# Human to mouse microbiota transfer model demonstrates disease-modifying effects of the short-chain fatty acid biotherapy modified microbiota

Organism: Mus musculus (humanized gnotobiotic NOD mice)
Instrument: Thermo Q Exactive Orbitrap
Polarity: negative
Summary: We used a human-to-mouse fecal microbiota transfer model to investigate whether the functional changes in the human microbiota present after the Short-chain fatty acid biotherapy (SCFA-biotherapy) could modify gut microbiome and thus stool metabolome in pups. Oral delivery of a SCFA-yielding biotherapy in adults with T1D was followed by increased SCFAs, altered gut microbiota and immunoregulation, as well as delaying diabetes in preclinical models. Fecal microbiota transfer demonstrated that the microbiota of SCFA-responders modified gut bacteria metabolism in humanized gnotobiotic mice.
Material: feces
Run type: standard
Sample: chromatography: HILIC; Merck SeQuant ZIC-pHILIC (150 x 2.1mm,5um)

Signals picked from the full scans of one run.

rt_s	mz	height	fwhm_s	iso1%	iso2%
662	409.357	3.8e4	8	-	-
662	726.746	3.7e4	21	-	-
662	651.779	3.3e4	58	-	-
662	796.722	3.1e4	63	-	-
663	296.907	3.2e4	24	-	-
664	214.070	6.8e4	15	-	-
664	170.080	5.5e4	13	-	-
664	696.776	4.2e4	32	-	-
664	673.764	4.1e4	57	-	-
664	210.080	3.6e4	83	-	-
664	504.859	3.1e4	25	-	-
665	611.955	4.6e4	63	-	-
665	459.857	3.2e4	5	-	-
666	375.868	1.2e5	86	-	-
666	93.034	6.2e4	12	-	-
666	670.757	3.8e4	70	-	-
666	659.763	3.4e4	25	-	-
666	409.861	2.9e4	14	-	-
667	685.776	6.8e4	57	-	-
667	523.939	3.7e4	103	-	-
667	255.088	3.2e4	28	-	-
668	624.804	3.1e4	39	-	-
669	668.766	3.6e4	40	-	-
669	1116.632	3.1e4	28	-	-
669	886.723	4.3e4	12	-	-
669	159.030	4.0e4	42	-	-
669	420.877	3.9e4	22	-	-
669	695.936	3.4e4	26	-	-
670	227.045	1.2e5	14	-	-
670	648.771	3.5e4	51	-	-
670	788.733	3.3e4	26	-	-
671	129.019	1.4e5	39	-	-
671	213.017	6.6e4	37	-	-
673	456.100	1.3e5	19	21	-
673	477.079	5.4e4	21	-	-
674	449.910	6.5e4	12	-	-
674	327.062	4.8e4	13	-	-
674	383.939	4.0e4	12	-	-
674	237.982	3.0e4	10	-	-
675	533.893	4.4e4	13	-	-
675	194.018	3.1e4	15	-	-
676	100.980	5.3e4	9	-	-
677	150.028	6.5e4	16	-	-
678	100.992	6.6e4	75	-	-
678	343.946	5.7e4	13	-	-
678	555.874	5.6e4	14	-	-
678	93.045	4.6e4	14	-	-
679	131.035	3.3e4	66	-	-
680	106.041	7.2e4	6	-	-
680	261.137	3.4e4	65	-	-
680	172.010	3.0e4	14	-	-
681	826.728	3.4e4	61	-	-
681	864.716	3.3e4	20	-	-
683	1030.639	4.0e4	71	-	-
684	303.906	3.2e4	60	-	-
684	190.944	2.9e4	26	-	-
685	171.066	1.7e5	13	-	-
685	825.727	6.2e4	31	-	-
685	821.716	3.4e4	23	-	-
685	732.745	3.0e4	8	-	-
685	704.763	2.9e4	10	-	-
686	874.693	4.2e4	34	-	-
686	189.077	4.1e4	15	-	-
686	637.776	3.3e4	9	-	-
687	398.361	4.3e4	26	-	-
687	345.879	3.2e4	39	-	-
687	780.753	3.2e4	24	-	-
687	852.709	3.0e4	35	-	-
687	877.704	2.9e4	14	-	-
688	841.711	4.4e4	57	-	-
688	791.740	4.2e4	52	-	-
688	1098.649	4.0e4	32	-	-
688	897.702	3.7e4	8	-	-
688	659.764	3.6e4	25	-	-
688	1114.618	3.4e4	35	-	-
689	621.814	3.0e4	16	-	-
689	110.025	2.9e4	45	-	-
689	652.785	1.0e5	86	-	-
689	123.989	6.9e4	17	-	-
689	620.782	4.7e4	51	-	-
690	240.036	1.5e5	40	-	-
690	802.742	7.5e4	68	-	-
690	100.998	6.5e4	6	-	-
690	207.945	6.4e4	20	-	-
690	758.752	6.1e4	27	-	-
690	520.814	3.2e4	25	-	-
690	548.822	3.1e4	45	-	-
690	169.929	3.0e4	33	-	-
692	1014.669	1.1e5	29	-	-
692	788.731	5.6e4	14	-	-
692	148.970	4.7e4	14	-	-
692	273.917	4.0e4	18	-	-
692	690.758	3.8e4	30	-	-
692	858.702	3.5e4	21	-	-
692	508.837	3.2e4	128	-	-
693	379.881	7.7e4	16	-	-
693	313.909	5.7e4	18	-	-
693	485.850	4.7e4	39	-	-
693	1008.652	3.8e4	22	-	-
693	501.820	3.2e4	13	-	-
693	947.671	3.0e4	15	-	-
694	100.996	7.3e4	10	-	-
694	100.973	6.3e4	19	-	-
694	235.954	5.5e4	24	-	-
694	419.873	4.8e4	20	-	-
694	931.691	3.3e4	54	-	-
695	167.932	8.0e4	49	-	-
695	768.732	4.3e4	21	-	-
695	185.963	3.4e4	21	-	-
695	726.746	3.1e4	24	-	-
695	584.792	3.0e4	28	-	-
696	752.736	3.6e4	23	-	-
697	844.722	4.0e4	35	-	-
697	970.681	3.9e4	24	-	-
697	435.847	2.9e4	25	-	-
698	193.035	8.7e4	16	-	-
698	598.797	4.2e4	12	-	-
698	573.797	3.6e4	19	-	-
698	774.729	3.1e4	7	-	-
699	105.019	5.4e4	20	-	-
699	354.086	5.0e4	18	-	-
699	235.905	3.8e4	21	-	-
702	515.850	4.6e4	67	-	-
702	283.079	3.5e4	10	-	-
703	100.993	6.5e4	24	-	-
704	335.900	7.8e4	214	-	-
704	167.063	7.7e4	15	-	-
704	503.862	7.5e4	8	35	-
704	157.051	7.2e4	20	-	-
704	461.875	4.7e4	14	-	-
704	609.828	4.1e4	12	-	-
704	186.972	3.3e4	59	-	-
704	187.061	3.1e4	80	-	-
704	523.857	3.0e4	6	-	-
705	344.916	6.3e4	17	-	-
705	559.852	4.9e4	19	-	-
705	368.422	3.8e4	14	-	-
705	292.397	3.7e4	65	-	-
705	348.426	3.4e4	11	-	-
705	185.608	3.1e4	8	-	-
705	168.032	3.1e4	6	-	-
705	228.944	3.1e4	20	-	-
705	188.932	3.0e4	123	-	-
705	157.087	2.9e4	114	-	-
705	124.048	2.9e4	14	-	-
706	229.009	1.6e5	12	-	-
706	334.974	1.6e5	13	-	-
706	167.016	1.3e5	13	-	-
706	167.047	1.3e5	17	-	-
706	294.941	9.4e4	14	-	-
706	150.028	7.9e4	13	-	-
706	417.895	6.3e4	13	-	-
706	450.880	5.7e4	18	38	-
706	408.893	4.6e4	12	-	-
706	442.895	4.1e4	14	-	-
706	618.806	4.1e4	6	-	-
706	546.899	4.0e4	16	-	-
707	294.981	1.5e5	13	18	-
707	440.937	1.5e5	15	-	-
707	145.984	7.4e4	122	-	-
707	364.912	7.1e4	13	-	-
707	106.041	5.9e4	7	-	-
707	140.072	5.3e4	84	-	-
707	355.911	4.9e4	11	-	-
707	374.966	4.6e4	12	-	-
707	389.915	4.2e4	14	-	-
707	190.020	3.8e4	9	-	-
707	453.925	3.6e4	9	-	-
707	345.083	3.4e4	11	-	-
707	420.942	2.9e4	8	-	-
707	178.815	2.9e4	26	-	-
707	506.905	1.4e5	13	-	-
707	420.902	1.4e5	18	25	-
707	453.888	1.3e5	14	29	-
707	473.886	8.4e4	12	-	-
707	325.904	5.1e4	28	-	-
707	336.933	4.5e4	12	-	-
707	556.845	4.5e4	14	-	-
707	342.066	4.0e4	7	-	-
707	206.940	3.3e4	14	-	-
707	514.857	3.3e4	15	-	-
708	400.944	1.6e5	12	-	-
708	146.061	1.4e5	14	-	-
708	343.063	1.3e5	9	22	-
708	397.898	7.6e4	14	-	-
708	612.874	6.5e4	16	-	-
708	353.889	6.1e4	36	-	-
708	207.028	5.6e4	10	-	-
708	251.017	3.8e4	14	-	-
708	401.408	3.8e4	11	-	-
708	694.802	3.1e4	8	-	-
708	431.906	2.9e4	10	-	-
709	314.939	1.5e5	14	-	-
709	506.869	9.6e4	14	-	-
709	105.034	7.0e4	9	-	-
709	470.877	6.0e4	13	-	-
709	428.890	5.9e4	17	-	-
709	632.834	4.9e4	8	-	-
709	484.926	4.6e4	10	-	-
709	930.768	3.9e4	7	-	-
709	170.082	2.9e4	11	-	-
711	311.930	7.0e4	13	-	-
711	402.872	6.4e4	21	-	-
711	579.853	5.1e4	13	-	-
711	167.961	3.6e4	17	-	-
711	451.844	3.5e4	8	-	-
711	375.908	3.3e4	16	-	-
711	298.190	2.9e4	47	-	-
711	117.056	2.9e4	10	-	-
711	292.192	2.9e4	47	-	-
712	396.860	2.9e4	19	-	-
716	537.831	3.5e4	12	-	-
717	100.978	6.6e4	20	-	-
717	610.823	3.9e4	8	-	-
717	760.751	3.5e4	23	-	-
717	504.860	3.5e4	86	-	-
718	229.935	5.4e4	259	-	-
718	420.876	3.6e4	38	-	-
718	204.124	2.9e4	23	-	-
719	826.726	3.9e4	66	-	-
719	430.395	3.4e4	11	-	-
719	395.854	3.1e4	10	-	-
719	313.917	2.9e4	34	-	-
720	314.900	9.8e4	46	-	-
720	654.786	7.0e4	73	-	-
720	144.971	5.5e4	9	-	-
720	732.745	4.1e4	15	-	-
720	376.866	3.3e4	18	-	-
720	140.934	3.0e4	48	-	-
721	353.958	3.9e4	11	-	-
721	291.445	3.2e4	14	-	-
722	324.431	5.6e4	10	-	-
722	852.710	3.0e4	8	-	-
723	590.814	8.5e4	242	-	-
723	226.012	8.3e4	15	-	-
723	153.031	4.6e4	15	-	-
723	266.005	3.6e4	14	-	-
723	849.708	3.4e4	8	-	-
723	659.763	3.2e4	20	-	-
723	296.907	3.0e4	18	-	-
723	724.763	2.9e4	9	-	-
724	453.850	8.6e4	62	-	-
724	526.835	6.5e4	29	-	-
724	397.409	3.6e4	16	-	-
724	726.747	3.5e4	14	-	-
724	368.886	3.3e4	15	-	-
724	167.961	3.2e4	13	-	-
724	265.044	4.8e4	14	-	-
724	377.413	4.2e4	13	-	-
724	897.700	3.7e4	12	-	-
725	295.907	6.6e4	199	-	-
725	507.835	5.0e4	163	-	-
725	1114.620	4.1e4	16	-	-
725	704.762	3.4e4	11	-	-
725	146.025	2.9e4	37	-	-
726	215.033	8.9e4	17	-	-
726	886.722	3.1e4	26	-	-
727	693.764	6.0e4	22	-	-
727	161.044	3.3e4	24	-	-
727	184.062	3.2e4	146	-	-
729	384.875	4.7e4	31	-	-
729	567.801	3.9e4	61	-	-
729	694.759	3.9e4	6	-	-
729	1116.632	3.3e4	21	-	-
730	230.936	3.6e4	262	-	-
730	523.939	3.1e4	31	-	-
731	557.841	3.8e4	34	-	-
732	179.056	3.9e4	12	-	-
732	443.413	3.3e4	10	-	-
733	445.964	9.0e4	13	-	-
733	379.993	8.2e4	13	-	-
733	551.929	7.6e4	12	-	-
733	485.957	6.8e4	11	-	-
733	168.064	5.6e4	12	-	-
733	473.391	3.5e4	12	-	-
734	758.753	6.0e4	79	-	-
734	591.920	5.2e4	16	-	-
734	210.080	3.5e4	39	-	-
734	423.416	3.0e4	13	-	-
734	398.862	3.0e4	7	-	-
735	212.054	8.6e4	12	-	-
735	657.893	4.2e4	12	-	-
735	420.408	3.7e4	13	-	-
735	579.355	3.4e4	14	-	-
735	602.361	3.3e4	11	-	-
735	688.325	3.1e4	10	-	-
735	145.051	3.0e4	53	-	-
737	340.000	7.2e4	15	-	-
737	390.430	3.7e4	14	-	-
737	679.502	2.9e4	37	-	-
737	180.958	2.9e4	26	-	-
740	106.041	9.4e4	8	-	-
740	144.963	3.2e4	5	-	-
741	715.472	4.0e4	65	-	-
741	398.862	3.3e4	13	-	-
742	143.035	3.8e4	32	-	-
742	235.905	3.2e4	15	-	-
743	568.833	6.9e4	54	-	-
743	849.703	3.2e4	22	-	-
743	947.676	3.1e4	44	-	-
743	451.877	3.0e4	8	-	-
743	348.388	1.1e5	117	-	-
743	738.758	7.9e4	48	-	-
743	613.800	6.8e4	59	-	-
743	200.054	3.7e4	14	-	-
743	565.825	2.9e4	30	-	-
744	791.741	6.1e4	45	-	-
744	144.971	5.0e4	8	-	-
744	694.760	3.8e4	47	-	-
744	368.886	3.4e4	17	-	-
744	674.795	3.3e4	34	-	-
744	704.759	3.2e4	9	-	-
744	312.394	2.9e4	13	-	-
745	406.870	4.2e4	54	-	-
745	610.823	3.9e4	39	-	-
745	299.882	3.3e4	59	-	-
746	662.771	1.1e5	45	-	-
746	685.776	9.3e4	45	-	-
746	640.782	7.2e4	69	-	-
746	897.702	3.4e4	8	-	-
746	298.190	3.0e4	14	-	-
746	426.841	2.9e4	41	-	-
747	401.871	1.4e5	226	-	-
747	559.814	1.2e5	111	-	-
747	746.747	5.9e4	21	-	-
747	295.406	5.6e4	16	-	-
747	320.903	5.4e4	106	-	-
747	743.738	3.6e4	42	-	-
747	115.004	3.6e4	14	-	-
747	877.704	3.6e4	38	-	-
748	103.999	1.4e5	602	-	-
748	735.750	7.4e4	34	-	-
748	526.835	6.6e4	45	-	-
748	158.944	4.8e4	40	-	-
748	621.813	4.1e4	59	-	-
748	548.822	3.7e4	16	-	-
748	168.973	3.7e4	153	-	-
748	207.954	3.5e4	204	-	-
748	156.065	3.4e4	9	-	-
749	874.695	5.8e4	10	-	-
749	760.748	4.1e4	14	-	-
749	643.795	3.7e4	52	-	-
749	732.746	3.4e4	14	-	-
749	719.762	3.2e4	6	-	-
750	173.082	7.6e4	15	-	-
750	776.719	5.4e4	13	-	-
750	970.681	3.7e4	50	-	-
750	614.801	3.6e4	149	-	-
750	757.742	3.3e4	6	-	-
750	774.733	3.2e4	35	-	-
750	779.727	3.1e4	17	-	-
750	557.307	3.1e4	14	-	-
750	461.837	3.0e4	52	-	-
750	248.895	3.0e4	40	-	-
751	908.706	1.0e5	66	-	-
751	946.661	6.8e4	46	-	-
751	671.787	3.5e4	11	-	-
751	473.311	3.3e4	45	-	-
752	632.794	8.6e4	39	-	-
752	841.712	6.4e4	26	55	-
752	418.859	4.3e4	27	-	-
752	537.831	4.3e4	59	-	-
752	597.386	3.3e4	66	-	-
752	716.750	3.3e4	7	-	-
752	637.774	3.2e4	9	-	-
752	354.859	3.1e4	96	-	-
753	102.056	6.3e4	263	-	-
753	100.978	6.3e4	19	-	-
753	663.806	4.6e4	24	-	-
753	284.072	4.5e4	13	-	-
754	431.868	8.4e4	114	-	-
754	458.432	6.7e4	15	-	-
754	305.051	4.9e4	14	-	-
754	485.852	3.8e4	32	-	-
754	147.030	3.1e4	40	-	-
755	142.051	3.6e4	105	-	-
755	384.875	3.5e4	39	-	-
755	679.763	3.0e4	23	-	-
756	368.383	7.6e4	75	-	-
756	607.815	2.9e4	6	-	-
757	401.369	8.5e4	124	-	-
757	473.859	6.6e4	37	-	-
757	511.413	5.9e4	15	-	-
757	450.023	4.1e4	19	-	-
757	1114.617	3.6e4	26	-	-
757	93.034	3.4e4	12	-	-
757	246.930	3.0e4	19	-	-
758	534.822	6.5e4	24	-	-
758	100.972	4.1e4	12	-	-
758	469.423	3.2e4	18	-	-
758	455.423	3.1e4	14	-	-
759	150.042	5.7e4	16	-	-
759	564.395	3.5e4	18	-	-
759	413.434	3.2e4	5	-	-
760	405.449	7.6e4	16	-	-
760	366.066	7.3e4	15	-	-
760	363.458	5.6e4	14	-	-
760	100.980	5.3e4	9	-	-
760	420.877	4.1e4	19	-	-
760	542.807	3.3e4	31	-	-
